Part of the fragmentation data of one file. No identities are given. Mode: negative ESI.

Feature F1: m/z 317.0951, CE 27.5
strong (>30%): 69.457 69.461 98.199 61.988
medium (5-30%): 231.933 68.504 56.730 122.429

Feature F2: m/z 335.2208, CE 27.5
strong (>30%): 253.217 335.220 59.014
medium (5-30%): 254.220 99.006
weak (<5%): 186.127 149.903 52.074 80.992

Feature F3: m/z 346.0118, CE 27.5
strong (>30%): 61.988 204.000
medium (5-30%): 59.014 203.023 202.027
weak (<5%): 205.001 201.025 204.027 60.017

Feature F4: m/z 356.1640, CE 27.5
strong (>30%): 121.030 288.159 192.959 59.014 270.839 83.106 52.993
medium (5-30%): 61.988

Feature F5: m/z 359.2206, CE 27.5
strong (>30%): 277.217
medium (5-30%): 59.014 359.221 278.221

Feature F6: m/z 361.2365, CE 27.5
strong (>30%): 279.233
medium (5-30%): 59.014 361.236 280.237

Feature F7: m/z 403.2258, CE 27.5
strong (>30%): 61.988 59.014 374.277 278.067

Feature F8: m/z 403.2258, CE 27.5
strong (>30%): 61.988 59.014 70.040 70.036 378.135
medium (5-30%): 60.003

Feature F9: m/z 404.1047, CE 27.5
strong (>30%): 61.988

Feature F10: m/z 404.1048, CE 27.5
strong (>30%): 61.988

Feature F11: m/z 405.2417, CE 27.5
strong (>30%): 59.014 94.925
medium (5-30%): 75.009 367.269

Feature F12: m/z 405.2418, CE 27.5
strong (>30%): 69.355 59.014
medium (5-30%): 61.988 170.050 137.797 69.501 100.148 181.627

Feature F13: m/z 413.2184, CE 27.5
strong (>30%): 59.014
weak (<5%): 71.014

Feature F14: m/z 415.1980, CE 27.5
strong (>30%): 59.014

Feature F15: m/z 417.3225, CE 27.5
strong (>30%): 59.014
medium (5-30%): 98.206 98.199
weak (<5%): 101.605 61.417

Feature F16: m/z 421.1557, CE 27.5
strong (>30%): 255.030 225.186 59.014 283.023 79.004 263.747
medium (5-30%): 286.801 50.041 72.875 51.934

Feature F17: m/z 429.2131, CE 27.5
strong (>30%): 59.014

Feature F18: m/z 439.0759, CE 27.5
strong (>30%): 96.970 96.960 78.959

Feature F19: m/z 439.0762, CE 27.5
strong (>30%): 96.960 96.970 78.959
weak (<5%): 79.958

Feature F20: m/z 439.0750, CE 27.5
strong (>30%): 96.960 96.970
medium (5-30%): 78.959
weak (<5%): 79.958

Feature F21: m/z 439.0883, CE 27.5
strong (>30%): 96.970 96.960 78.959

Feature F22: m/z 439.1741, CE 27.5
strong (>30%): 96.960
medium (5-30%): 439.174 191.056 59.014
weak (<5%): 71.014 101.025 78.959 79.957 85.029 93.035 61.988 397.172 113.025 161.045

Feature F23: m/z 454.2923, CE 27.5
strong (>30%): 61.988
weak (<5%): 171.103

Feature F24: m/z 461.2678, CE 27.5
strong (>30%): 299.056 59.014 290.097 78.958

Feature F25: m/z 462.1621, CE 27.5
strong (>30%): 61.988
medium (5-30%): 59.014 285.041
weak (<5%): 71.014 191.056 101.025 284.031 381.099 113.025

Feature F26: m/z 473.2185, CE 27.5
strong (>30%): 59.014

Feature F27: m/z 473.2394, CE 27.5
strong (>30%): 59.014
medium (5-30%): 269.155 88.988
weak (<5%): 185.097 191.057

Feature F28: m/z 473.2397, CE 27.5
strong (>30%): 59.014
weak (<5%): 268.037

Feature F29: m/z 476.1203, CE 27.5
strong (>30%): 61.988
weak (<5%): 285.040 433.092

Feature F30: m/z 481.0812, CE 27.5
strong (>30%): 96.960
weak (<5%): 79.958

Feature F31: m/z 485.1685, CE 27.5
strong (>30%): 96.960 191.056
medium (5-30%): 79.957 95.952 78.959 93.035
weak (<5%): 485.172 146.038 85.030 173.046 164.048 59.014 179.072 467.157 179.035 71.014 110.976 189.067

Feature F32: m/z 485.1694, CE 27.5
strong (>30%): 96.960 96.970
medium (5-30%): 191.056 78.959 177.019 79.957 93.035 179.072 146.037 178.023 173.045 164.048 485.169 179.024
weak (<5%): 95.952 341.078 59.014 205.087

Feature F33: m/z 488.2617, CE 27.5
strong (>30%): 61.988
medium (5-30%): 253.217
weak (<5%): 59.014

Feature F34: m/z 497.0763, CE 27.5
strong (>30%): 96.960
weak (<5%): 79.958

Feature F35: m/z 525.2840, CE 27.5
strong (>30%): 69.966
medium (5-30%): 59.014 61.988 131.172 50.057 68.061

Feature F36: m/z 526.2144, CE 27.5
strong (>30%): 61.988
weak (<5%): 80.965

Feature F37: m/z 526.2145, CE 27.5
strong (>30%): 61.988

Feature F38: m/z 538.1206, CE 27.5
strong (>30%): 61.988

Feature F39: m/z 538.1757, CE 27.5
strong (>30%): 120.013 61.988
medium (5-30%): 191.056 96.960 59.014
weak (<5%): 173.046 161.024 359.113 475.170 71.014 93.035

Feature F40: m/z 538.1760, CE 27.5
strong (>30%): 120.013
medium (5-30%): 61.988 191.057 96.960
weak (<5%): 59.014 173.046 93.035 475.170 71.014 161.024 359.115

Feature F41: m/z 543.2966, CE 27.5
strong (>30%): 59.014
weak (<5%): 255.233 277.217 209.119 483.275

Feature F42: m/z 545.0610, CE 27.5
strong (>30%): 96.960
weak (<5%): 79.958

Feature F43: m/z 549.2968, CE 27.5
strong (>30%): 96.960
weak (<5%): 79.957

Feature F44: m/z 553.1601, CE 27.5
strong (>30%): 96.960
weak (<5%): 79.957 59.014

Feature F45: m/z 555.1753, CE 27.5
strong (>30%): 96.960
medium (5-30%): 116.929 59.014
weak (<5%): 79.957 98.956 191.056

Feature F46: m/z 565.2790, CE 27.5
strong (>30%): 96.960 59.014 61.988 78.959 540.199 273.335 463.328 81.008

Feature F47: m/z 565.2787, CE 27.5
strong (>30%): 254.856 191.056 269.072 96.960 59.014 61.988 137.097 263.705 213.009 92.927 295.087 475.775 260.016 478.333 482.296

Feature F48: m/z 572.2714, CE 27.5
strong (>30%): 61.988

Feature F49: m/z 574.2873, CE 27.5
strong (>30%): 61.988

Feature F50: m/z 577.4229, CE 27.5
strong (>30%): 277.217 577.424
medium (5-30%): 278.221
weak (<5%): 59.014

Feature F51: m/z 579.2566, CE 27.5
strong (>30%): 191.056 96.960
medium (5-30%): 378.064 85.030 353.088
weak (<5%): 59.014 93.035 71.014 192.059 375.069 135.046 173.047 74.991

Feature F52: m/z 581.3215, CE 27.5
strong (>30%): 61.988
weak (<5%): 280.236 279.233 281.240 295.097 282.242

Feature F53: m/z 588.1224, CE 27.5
strong (>30%): 96.960
medium (5-30%): 588.122 259.028 291.001 79.957 120.013 179.035 501.090 191.056
weak (<5%): 162.033 177.056 80.965 95.953 194.058 93.035 161.025 378.032 163.040

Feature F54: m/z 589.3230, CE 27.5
strong (>30%): 75.009

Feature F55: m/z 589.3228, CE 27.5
strong (>30%): 75.009
weak (<5%): 152.996 78.959 277.218

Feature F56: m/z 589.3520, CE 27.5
strong (>30%): 222.277 171.103 203.977 486.357 240.752 61.078

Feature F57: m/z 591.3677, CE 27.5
strong (>30%): 98.203
medium (5-30%): 55.528 60.359 481.863 215.610 109.450 106.626 63.790 52.534

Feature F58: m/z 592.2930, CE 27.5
strong (>30%): 96.960
weak (<5%): 79.957

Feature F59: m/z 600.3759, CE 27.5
strong (>30%): 61.988
weak (<5%): 279.233 302.000 316.336

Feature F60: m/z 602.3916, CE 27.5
strong (>30%): 61.988
medium (5-30%): 70.756
weak (<5%): 144.197 115.450 183.916

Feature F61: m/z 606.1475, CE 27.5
strong (>30%): 543.151 381.098
medium (5-30%): 61.988 337.071 544.154 151.004 308.033 125.025 191.056 305.045
weak (<5%): 382.101 309.040 255.067 229.087 161.024 59.014 284.033 107.014

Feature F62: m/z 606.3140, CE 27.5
strong (>30%): 61.988

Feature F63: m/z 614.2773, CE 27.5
strong (>30%): 96.960
weak (<5%): 79.957

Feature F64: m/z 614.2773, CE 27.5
strong (>30%): 96.960
weak (<5%): 79.957

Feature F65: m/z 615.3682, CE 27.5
strong (>30%): 59.014 78.959 61.988 152.996 253.218 209.118
medium (5-30%): 379.117 255.233 225.113 207.103 453.511 419.321 77.066 119.846 51.916 189.025

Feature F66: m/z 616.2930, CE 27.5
strong (>30%): 96.960
weak (<5%): 79.957

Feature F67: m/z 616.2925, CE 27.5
strong (>30%): 96.960
weak (<5%): 79.957

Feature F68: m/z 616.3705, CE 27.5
strong (>30%): 61.988
medium (5-30%): 553.375
weak (<5%): 255.233 197.118

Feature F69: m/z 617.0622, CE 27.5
strong (>30%): 96.960 617.062
medium (5-30%): 79.957 587.014
weak (<5%): 95.952 118.942 602.039 191.056 216.910 268.941 80.965 507.059 531.025 289.038

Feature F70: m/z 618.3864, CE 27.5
strong (>30%): 61.988
weak (<5%): 78.959 152.996

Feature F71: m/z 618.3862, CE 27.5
strong (>30%): 61.988
medium (5-30%): 78.959 152.996 555.390 255.233 70.940
weak (<5%): 278.966 225.115

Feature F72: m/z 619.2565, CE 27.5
strong (>30%): 459.183 533.220 619.256 518.196
medium (5-30%): 473.199 534.223 416.164 460.187 532.211 587.232 474.206 519.201
weak (<5%): 415.157 503.172 430.180 401.139 501.193 444.158

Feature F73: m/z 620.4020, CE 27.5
strong (>30%): 61.988

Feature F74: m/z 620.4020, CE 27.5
strong (>30%): 61.988
weak (<5%): 78.959

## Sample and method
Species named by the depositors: Juncus setchuensis
MS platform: Q Exactive
Data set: Reference metabolome of Juncus setchuensis, several tissues, redundant spectra removed
